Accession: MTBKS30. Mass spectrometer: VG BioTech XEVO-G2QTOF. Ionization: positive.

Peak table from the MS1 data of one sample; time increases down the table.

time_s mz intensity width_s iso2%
681 158.114 3.1e2 13 -
681 226.182 2.8e2 8 -
681 289.144 2.6e2 5 -
681 198.146 2.5e2 7 -
681 526.231 2.3e2 6 -
681 235.135 1.8e2 8 -
681 170.093 1.8e2 12 -
681 349.169 1.7e2 7 -
681 241.159 1.2e2 12 -
682 153.138 4.4e2 10 -
682 70.065 2.7e2 9 -
682 365.168 2.5e2 15 -
682 236.142 2.4e2 15 -
682 363.157 1.2e2 28 -
682 283.267 1.2e2 15 -
684 638.269 6.0e2 7 -
685 171.152 2.9e2 16 -
686 289.136 2.5e2 14 -
686 605.272 2.0e2 8 -
686 422.300 1.7e2 9 -
686 710.399 1.5e2 8 -
686 235.181 1.4e2 11 -
688 338.335 2.8e2 8 -
688 290.140 1.1e2 14 -
689 279.151 1.8e2 5 -
689 167.032 1.7e2 5 -
689 289.150 1.2e2 9 -
689 182.192 1.2e2 10 -
690 149.023 5.2e2 4 -
690 941.619 4.8e2 6 32
690 534.326 3.3e2 7 -
690 490.286 2.8e2 9 -
690 631.114 1.8e2 11 -
690 490.795 1.6e2 12 -
690 371.316 1.3e2 9 -
691 336.319 3.8e2 5 -
691 898.595 2.8e2 11 -
691 236.146 1.8e2 11 -
691 207.163 1.5e2 7 -
691 501.841 1.2e2 8 -
692 765.502 6.4e2 10 -
692 645.258 4.2e2 7 -
692 512.309 3.4e2 9 -
692 153.141 3.0e2 10 -
692 523.852 1.8e2 8 -
693 853.572 6.3e2 10 24
693 677.475 3.7e2 3 -
693 512.301 2.9e2 7 -
693 468.285 1.6e2 10 -
693 189.961 1.6e2 8 -
693 556.829 1.4e2 4 -
694 765.528 3.9e2 8 -
694 612.510 3.9e2 5 -
694 289.145 3.3e2 9 -
694 568.484 3.2e2 7 -
694 338.346 3.0e2 5 -
694 723.495 1.8e2 6 -
694 480.325 1.7e2 12 -
694 381.174 1.5e2 7 -
694 633.421 6.2e2 7 -
694 590.411 3.9e2 5 -
694 226.178 3.6e2 7 -
694 810.539 3.2e2 11 -
694 102.124 2.9e2 9 -
694 766.515 2.8e2 14 -
694 240.164 2.7e2 5 -
694 112.087 1.9e2 5 -
694 656.516 1.8e2 5 -
694 767.487 1.7e2 5 -
694 132.137 1.6e2 5 -
696 545.383 6.5e2 6 -
696 678.473 2.9e2 6 -
696 767.522 2.4e2 6 -
696 140.107 2.3e2 7 -
696 425.165 2.2e2 10 -
696 136.022 2.1e2 10 -
696 678.449 2.1e2 4 -
696 367.189 2.0e2 11 -
696 700.564 1.9e2 7 -
696 415.183 1.8e2 5 -
696 524.447 1.3e2 9 -
697 721.480 6.9e2 6 -
697 413.302 6.5e2 7 -
697 254.151 2.8e2 5 -
697 524.458 2.2e2 4 -
697 70.065 1.8e2 9 -
697 130.123 1.7e2 6 -
697 202.186 1.5e2 9 -
697 191.959 1.2e2 14 -
697 158.115 2.6e2 17 -
697 503.355 1.4e2 3 -
697 379.150 1.2e2 6 -
698 158.118 2.7e2 3 -
698 235.137 2.1e2 7 -
698 941.607 2.0e2 6 -
698 545.367 1.9e2 4 -
698 347.181 1.4e2 9 -
698 700.553 1.7e2 3 -
698 468.280 1.5e2 4 -
698 546.397 1.3e2 5 -
698 369.196 1.2e2 6 -
699 236.142 2.7e2 5 -
699 363.158 2.4e2 4 -
699 854.552 1.8e2 4 -
699 413.157 1.3e2 7 -
699 512.314 1.2e2 3 -
700 457.327 2.4e2 4 -
700 565.157 2.3e2 7 -
700 233.080 1.9e2 3 -
700 187.124 1.8e2 18 -
700 170.094 1.6e2 4 -
700 139.915 1.4e2 9 -
700 385.198 1.2e2 8 -
700 335.199 4.4e2 17 -
700 365.167 2.2e2 7 -
700 363.163 1.9e2 8 -
700 565.145 1.5e2 10 -
700 337.205 1.2e2 5 -
701 367.192 3.8e2 4 -
701 240.161 3.2e2 7 -
701 646.248 1.4e2 7 -
701 634.455 1.3e2 4 -
701 289.141 3.9e2 11 -
701 765.519 2.2e2 5 -
701 541.229 1.6e2 14 -
701 427.158 1.2e2 9 -
702 419.316 5.2e2 6 -
702 349.181 4.9e2 6 -
702 457.318 1.9e2 7 -
702 140.104 1.8e2 2 -
702 338.342 1.5e2 2 -
702 275.123 1.5e2 6 -
702 233.083 1.2e2 6 -
702 200.128 5.2e2 37 -
702 254.155 4.0e2 7 -
702 351.191 3.9e2 5 -
702 425.156 3.1e2 10 -
702 458.273 2.5e2 6 -
702 136.022 1.8e2 7 -
702 383.181 1.7e2 9 -
702 422.307 1.3e2 8 -
702 212.126 1.2e2 8 -
703 225.166 6.9e2 5 -
703 367.187 4.1e2 5 -
703 122.924 1.7e2 5 -
703 86.078 1.5e2 9 -
703 369.208 1.4e2 6 -
703 246.118 1.3e2 11 -
705 457.274 5.0e2 7 -
705 226.176 3.9e2 5 -
705 419.311 3.8e2 7 -
705 353.215 2.4e2 12 -
705 354.408 1.6e2 6 -
705 415.185 1.2e2 4 -
705 142.100 1.2e2 7 -
705 102.073 1.7e2 10 -
705 837.516 1.2e2 4 -
706 207.159 2.1e2 15 -
706 633.425 1.4e2 3 -
706 206.885 1.3e2 3 -
707 236.965 1.9e2 7 -
707 231.100 1.5e2 2 -
707 142.094 1.4e2 6 -
707 140.110 1.4e2 4 -
708 637.407 2.8e2 11 -
708 399.199 2.5e2 4 -
708 102.091 1.4e2 3 -
709 525.222 4.0e2 23 -
709 233.077 2.7e2 3 -
709 399.187 1.8e2 9 -
709 471.279 1.4e2 5 -
709 369.194 1.3e2 10 -
709 354.415 1.3e2 5 -
709 608.305 1.2e2 8 -
709 637.398 3.4e2 6 -
709 381.172 2.2e2 2 -
709 234.963 2.1e2 5 -
709 365.180 1.5e2 5 -
709 121.061 1.2e2 4 -
709 677.460 1.2e2 8 -
710 289.136 3.8e2 6 -
710 607.291 3.9e2 7 -
710 367.187 3.5e2 2 -
710 187.130 1.4e2 9 -
711 813.491 4.7e2 7 -
711 200.166 2.9e2 5 -
711 130.162 2.8e2 5 -
711 139.913 1.3e2 3 -
713 122.924 2.2e2 4 -
713 236.143 1.9e2 5 -
714 228.196 3.6e2 3 -
714 202.184 2.5e2 6 -
714 335.207 3.5e2 6 -
714 354.410 2.2e2 11 -
714 198.151 2.0e2 17 -
714 549.334 1.7e2 3 -
714 290.142 1.4e2 8 -
714 970.629 1.2e2 6 -
715 289.151 1.6e2 6 -
715 526.316 2.6e2 7 -
715 129.067 2.4e2 6 -
715 548.331 2.3e2 12 -
715 235.171 1.3e2 7 -
715 277.103 1.2e2 7 -
716 158.119 2.5e2 9 -
716 367.197 1.6e2 9 -
716 527.224 1.3e2 10 -
717 231.098 2.6e2 14 -
717 548.339 2.1e2 7 -
717 493.842 1.4e2 6 -
717 349.171 5.0e2 9 -
717 335.198 4.7e2 8 -
717 537.870 1.4e2 7 -
717 368.190 1.2e2 7 -
717 102.090 1.1e2 8 -
718 881.603 4.4e2 7 -
718 525.232 3.8e2 4 -
718 504.299 3.6e2 5 -
718 234.961 3.0e2 7 -
718 969.653 2.3e2 3 -
718 171.153 2.2e2 3 -
718 399.197 2.0e2 5 -
718 728.598 2.0e2 4 -
718 184.982 1.3e2 4 -
718 245.111 6.1e2 6 -
718 153.137 5.1e2 21 -
718 881.592 4.4e2 11 -
718 837.575 3.9e2 9 26
718 365.163 3.0e2 4 -
718 363.157 2.6e2 10 -
718 793.529 2.3e2 10 -
718 100.076 2.2e2 18 -
718 838.568 2.0e2 7 -
718 482.292 1.9e2 7 -
718 233.076 1.8e2 11 -
718 381.158 1.4e2 7 -
719 661.461 4.9e2 8 -
719 526.322 2.9e2 6 -
719 226.177 1.6e2 9 -
719 351.176 1.4e2 6 -
719 351.203 1.4e2 5 -
721 749.525 5.7e2 10 -
721 171.149 4.3e2 39 -
721 200.125 4.0e2 7 -
721 254.155 2.7e2 9 -
721 607.283 1.6e2 4 -
721 525.246 1.6e2 5 -
721 422.302 1.5e2 5 -
721 189.961 1.5e2 12 -
721 706.481 1.2e2 5 -
721 335.195 4.5e2 4 -
721 793.544 4.4e2 9 -
721 240.159 2.9e2 15 -
721 882.596 1.8e2 9 -
721 136.020 1.6e2 4 -
721 337.213 1.3e2 6 -
721 969.637 1.3e2 5 -
722 705.492 4.3e2 8 -
722 617.435 4.2e2 6 -
722 573.420 2.8e2 5 -
722 526.229 1.5e2 6 -
723 338.339 3.6e2 3 -
723 573.409 3.3e2 4 -
723 367.187 2.9e2 13 -
723 289.137 2.8e2 5 -
723 485.361 2.6e2 3 -
723 441.327 2.4e2 4 -
723 381.169 2.4e2 6 -
723 363.151 2.4e2 9 -
723 122.924 1.6e2 8 -
723 200.160 1.6e2 11 -
723 207.157 1.4e2 4 -
723 231.103 2.8e2 9 -
723 158.117 2.7e2 6 -
723 541.215 1.9e2 9 -
724 529.384 2.4e2 5 -
724 102.122 2.1e2 6 -
724 881.610 1.4e2 3 -
724 607.302 1.4e2 3 -
724 428.998 1.3e2 3 -
724 353.211 2.6e2 12 -
724 140.105 1.4e2 11 -
725 525.216 2.5e2 10 -
725 441.346 1.6e2 5 -
725 184.984 1.5e2 4 -
725 354.413 1.5e2 3 -
725 129.108 1.4e2 10 -
725 441.263 1.3e2 3 -
725 337.219 1.2e2 6 -
726 349.181 4.2e2 4 -
726 351.194 4.0e2 9 -
726 121.064 2.9e2 5 -
726 236.147 1.7e2 5 -
726 187.127 1.7e2 11 -
726 321.140 1.2e2 7 -
726 129.070 1.2e2 5 -
726 335.203 3.8e2 8 -
726 365.177 2.5e2 8 -
726 441.336 1.8e2 7 -
726 472.433 1.7e2 4 -
727 365.158 1.7e2 5 -
729 88.076 1.4e2 11 -
729 565.146 1.3e2 7 -
729 383.184 1.2e2 8 -
730 236.963 2.8e2 21 -
730 354.408 1.4e2 6 -
730 275.986 1.2e2 5 -
730 235.181 2.4e2 7 -
730 425.156 1.4e2 4 -
731 245.111 5.4e2 7 -
731 111.020 3.2e2 6 -
731 184.131 2.8e2 11 -
731 428.996 2.1e2 4 -
731 233.073 1.4e2 2 -
731 140.108 1.4e2 10 -
732 353.205 2.9e2 4 -
732 122.925 1.8e2 15 -
732 429.238 1.4e2 8 -
732 233.083 2.1e2 16 -
733 335.196 4.1e2 20 -
733 236.144 2.0e2 4 -
733 350.183 1.4e2 7 -
733 273.110 1.3e2 4 -
733 102.072 1.5e2 11 -
734 207.157 2.2e2 5 -
734 112.087 1.2e2 3 -
735 425.153 2.4e2 12 -
735 240.163 2.0e2 5 -
735 102.091 1.2e2 3 -
735 189.956 1.4e2 6 -
736 124.086 4.6e2 16 -
736 236.960 2.9e2 12 -
736 182.187 1.6e2 7 -
736 233.078 1.4e2 5 -
737 202.182 3.9e2 4 -
737 275.122 1.6e2 7 -
738 381.165 2.3e2 7 -
738 142.096 2.0e2 6 -
738 102.076 1.7e2 5 -
738 351.180 1.6e2 7 -
739 129.112 1.4e2 6 -
739 200.128 3.4e2 21 -
739 231.100 2.6e2 5 -
739 337.213 1.7e2 10 -
739 363.161 1.3e2 11 -
740 235.178 2.3e2 10 -
740 541.214 1.7e2 2 -
740 363.153 1.6e2 10 -
740 338.344 1.4e2 4 -
740 279.089 1.2e2 10 -
740 254.152 3.5e2 8 -
740 354.413 2.0e2 12 -
740 565.141 1.3e2 6 -
741 289.139 3.9e2 4 -
741 129.065 1.3e2 7 -
741 367.188 3.8e2 16 -
741 347.178 2.0e2 2 -
741 184.988 1.2e2 13 -
742 525.216 2.4e2 8 -
742 158.116 2.2e2 14 -
742 369.203 1.7e2 5 -
742 146.980 4.9e2 3 -
742 100.073 1.3e2 5 -
742 379.152 1.2e2 5 -
743 381.159 2.2e2 5 -
743 171.153 2.1e2 6 -
744 187.123 2.6e2 6 -
744 353.200 2.4e2 6 -
744 143.128 1.9e2 11 -
744 102.076 1.7e2 13 -
745 525.227 2.3e2 7 -
745 353.204 2.1e2 7 -
745 207.160 1.4e2 5 -
746 184.132 4.2e2 25 -
746 202.179 2.8e2 7 -
746 705.131 1.4e2 7 -
746 569.362 3.3e2 5 -
746 240.159 3.0e2 14 -
746 399.178 1.5e2 4 -
747 558.094 6.6e2 6 -
747 347.185 2.7e2 4 -
747 560.092 2.0e2 4 -
747 191.959 1.6e2 8 -
748 349.177 4.4e2 29 -
748 536.163 3.9e2 8 -
748 171.145 3.1e2 18 -
748 335.206 2.4e2 5 -
748 231.097 1.6e2 7 -
748 226.180 2.0e2 13 -
748 537.177 1.3e2 7 -
749 558.110 1.7e2 5 -
749 233.079 1.4e2 4 -
749 189.958 1.2e2 4 -
750 141.138 1.2e2 8 -
751 559.094 6.0e2 8 -
751 234.964 3.8e2 31 -
751 140.105 1.7e2 8 -
751 189.964 1.3e2 8 -
751 525.238 2.1e2 2 -
751 365.180 1.7e2 5 -
